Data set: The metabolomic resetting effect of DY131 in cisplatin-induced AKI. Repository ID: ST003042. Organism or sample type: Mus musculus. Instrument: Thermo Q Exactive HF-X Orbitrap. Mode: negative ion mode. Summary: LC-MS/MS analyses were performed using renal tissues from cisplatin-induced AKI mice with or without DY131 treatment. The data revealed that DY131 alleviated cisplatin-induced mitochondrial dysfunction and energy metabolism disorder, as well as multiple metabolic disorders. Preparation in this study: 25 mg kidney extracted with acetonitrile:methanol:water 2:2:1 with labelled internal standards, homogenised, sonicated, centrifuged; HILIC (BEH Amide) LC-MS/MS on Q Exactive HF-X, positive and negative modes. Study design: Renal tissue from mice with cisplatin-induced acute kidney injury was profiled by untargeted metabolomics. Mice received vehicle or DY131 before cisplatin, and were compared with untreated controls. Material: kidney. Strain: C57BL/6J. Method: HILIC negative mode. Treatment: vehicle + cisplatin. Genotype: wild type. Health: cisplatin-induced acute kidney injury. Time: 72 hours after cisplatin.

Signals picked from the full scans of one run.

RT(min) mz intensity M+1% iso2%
9.97 348.935 2.0e4 - -
9.97 306.171 1.6e4 - -
9.98 80.916 4.2e4 - -
10.00 173.956 7.2e4 - -
10.00 310.902 3.1e4 - -
10.00 140.034 2.3e4 - -
10.00 104.034 1.8e4 - -
10.00 138.979 1.7e4 - -
10.02 137.939 1.3e5 - -
10.02 232.924 1.1e5 - -
10.02 176.034 3.1e4 - -
10.02 358.908 1.0e4 - -
10.03 109.039 4.9e4 - -
10.03 360.935 1.9e4 - -
10.03 211.108 1.5e4 - -
10.03 299.971 1.3e4 - -
10.05 233.924 2.2e4 - -
10.05 102.055 2.1e4 - -
10.05 276.931 1.6e4 - -
10.06 336.898 6.1e4 29 -
10.06 256.960 4.9e4 - -
10.06 300.967 3.8e4 - -
10.06 212.928 1.0e4 - -
10.08 196.994 1.8e5 - -
10.08 250.981 4.2e4 - -
10.08 244.960 2.4e4 - -
10.08 172.097 2.1e4 - -
10.08 328.184 1.6e4 - -
10.10 210.931 1.2e5 - -
10.10 221.030 3.6e4 - -
10.10 209.934 3.1e4 - -
10.10 292.891 2.7e4 - -
10.10 167.118 2.0e4 - -
10.10 278.176 1.0e4 - -
10.11 286.911 3.7e4 - -
10.11 335.902 2.3e4 - -
10.13 102.018 2.3e4 - -
10.13 222.967 1.6e4 - -
10.13 236.105 1.4e4 - -
10.13 139.050 1.3e4 - -
10.13 183.102 1.1e4 - -
10.13 170.081 1.1e4 - -
10.15 338.896 1.5e4 - -
10.15 153.029 1.4e4 - -
10.15 160.060 1.3e4 - -
10.16 168.979 1.4e4 - -
10.18 370.868 9.3e3 - -
10.20 156.990 6.5e4 - -
10.20 209.045 2.0e4 - -
10.20 254.960 1.9e4 - -
10.20 197.993 1.8e4 - -
10.20 173.081 1.6e4 - -
10.20 237.950 1.2e4 - -
10.23 313.931 2.1e4 - -
10.25 182.988 1.1e4 - -
10.25 104.034 1.0e4 - -
10.26 278.000 1.9e4 - -
10.28 215.014 8.8e3 - -
10.30 95.951 7.9e4 - -
10.30 112.954 6.8e4 - -
10.30 85.003 4.9e4 - -
10.30 200.022 1.1e4 - -
10.30 282.251 1.0e4 - -
10.31 235.953 9.8e4 - -
10.31 299.971 1.0e4 - -
10.33 181.008 1.7e4 - -
10.38 425.123 6.7e3 - -
10.39 306.171 1.1e4 - -
10.41 173.081 1.9e4 - -
10.41 139.050 1.5e4 - -
10.41 132.867 9.2e3 - -
10.41 200.911 9.0e3 - -
10.43 183.004 1.0e4 - -
10.45 246.981 8.5e3 - -
10.46 102.055 1.9e4 - -
10.46 236.105 9.3e3 - -
10.48 389.290 1.3e4 - -
10.49 114.055 3.2e4 - -
10.49 123.055 2.9e4 - -
10.51 85.028 5.7e4 - -
10.51 269.212 1.3e4 - -
10.53 282.251 1.6e4 - -
10.53 418.901 1.2e4 - -
10.53 328.185 1.1e4 - -
10.53 254.015 1.0e4 - -
10.58 172.097 1.0e4 - -
10.61 223.027 8.1e3 - -
10.63 183.004 1.2e4 - -
10.65 140.034 2.2e4 - -
10.65 249.152 1.0e4 - -
10.66 163.017 1.6e4 - -
10.66 337.898 1.0e4 - -
10.68 119.975 6.9e4 - -
10.70 112.998 5.3e4 - -
10.70 170.081 7.0e3 - -
10.71 267.090 1.4e4 - -
10.71 347.038 7.1e3 - -
10.73 227.004 9.1e3 - -
10.73 149.060 9.1e3 - -
10.73 253.092 8.9e3 - -
10.74 183.102 8.5e3 - -
10.76 200.022 6.1e3 - -
10.78 303.232 9.7e3 - -
10.78 211.133 9.3e3 - -
10.78 213.185 7.9e3 - -
10.78 128.900 6.6e3 - -
10.81 253.217 2.0e4 - -
10.83 99.019 4.6e4 - -
10.83 138.969 2.0e4 - -
10.84 138.018 1.7e5 - -
10.84 96.008 4.9e4 - -
10.84 180.066 1.6e4 - -
10.84 205.159 8.0e3 - -
10.86 186.112 1.3e4 - -
10.86 343.898 1.1e4 - -
10.88 308.187 1.1e4 - -
10.88 306.171 9.0e3 - -
10.89 85.003 9.7e4 - -
10.89 398.123 9.8e3 - -
10.91 173.081 1.9e4 - -
10.93 339.927 1.8e4 - -
10.94 184.937 3.6e4 - -
10.94 241.217 1.9e4 - -
10.96 258.920 3.0e4 - -
10.96 200.911 1.2e4 - -
10.98 212.092 9.5e3 - -
10.99 101.980 3.9e4 - -
11.06 248.973 6.9e4 - -
11.06 150.055 2.2e4 - -
11.07 118.040 2.8e4 - -
11.07 192.066 2.0e4 - -
11.09 181.008 3.3e4 - -
11.10 159.008 4.4e4 - -
11.10 295.085 2.9e4 - -
11.10 212.092 2.0e4 - -
11.12 99.005 1.0e5 - -
11.14 168.102 3.4e4 - -
11.14 237.091 2.2e4 - -
11.15 239.077 2.9e4 - -
11.15 239.999 2.8e4 - -
11.15 244.960 2.6e4 - -
11.17 166.983 1.2e5 - -
11.17 250.144 2.8e4 - -
11.17 194.081 1.9e4 - -
11.18 124.006 1.6e5 - -
11.18 138.939 4.2e4 - -
11.18 180.041 3.1e4 - -
11.18 84.008 2.9e4 - -
11.18 150.022 2.2e4 - -
11.20 159.065 3.7e4 - -
11.20 204.912 1.8e4 - -
11.22 241.119 3.7e4 - -
11.22 183.004 2.5e4 - -
11.22 201.024 2.5e4 - -
11.23 160.060 2.1e4 - -
11.25 132.867 2.2e4 - -
11.26 120.015 1.3e5 - -
11.26 185.081 3.1e4 - -
11.26 181.034 2.3e4 - -
11.28 163.024 4.1e4 - -
11.31 134.972 7.1e4 - -
11.31 77.968 4.2e4 - -
11.36 156.997 1.3e5 - -
11.36 338.964 3.0e4 - -
11.38 227.201 3.3e4 - -
11.38 334.938 2.8e4 - -
11.38 149.001 2.2e4 - -
11.38 150.055 1.9e4 - -
11.39 211.108 2.1e4 - -
11.41 201.019 3.3e4 - -
11.41 235.181 3.1e4 - -
11.41 168.102 2.6e4 - -
11.41 282.251 2.1e4 - -
11.42 223.027 2.9e4 - -
11.44 129.055 1.1e5 - -
11.44 94.725 2.0e4 - -
11.45 267.073 5.8e4 - -
11.45 310.174 3.9e4 - -
11.45 133.049 3.2e4 - -
11.45 192.066 2.7e4 - -
11.45 194.081 1.8e4 - -
11.47 156.989 1.3e5 - -
11.47 240.000 2.7e4 - -
11.47 340.203 1.9e4 - -
11.49 308.187 4.1e4 - -
11.52 191.055 2.7e4 - -
11.52 160.039 2.4e4 - -
11.53 135.030 6.9e4 - -
11.55 74.024 2.0e4 - -
11.57 128.900 2.2e4 - -
11.58 138.940 5.4e4 - -
11.58 86.023 4.6e4 - -
11.60 180.041 3.2e4 - -
11.63 134.972 5.9e4 - -
11.65 192.066 2.5e4 - -
11.68 282.251 2.4e4 - -
11.68 212.092 2.1e4 - -
11.73 191.055 3.0e4 - -
11.76 116.070 8.4e4 - -
11.76 77.968 2.4e4 - -
11.79 253.217 2.5e4 - -
11.79 184.937 2.1e4 - -
11.82 241.217 2.9e4 - -
11.82 181.034 1.7e4 - -
11.85 133.001 2.4e4 - -
11.87 240.000 2.8e4 - -
11.90 160.060 2.0e4 - -
11.90 182.081 1.9e4 - -
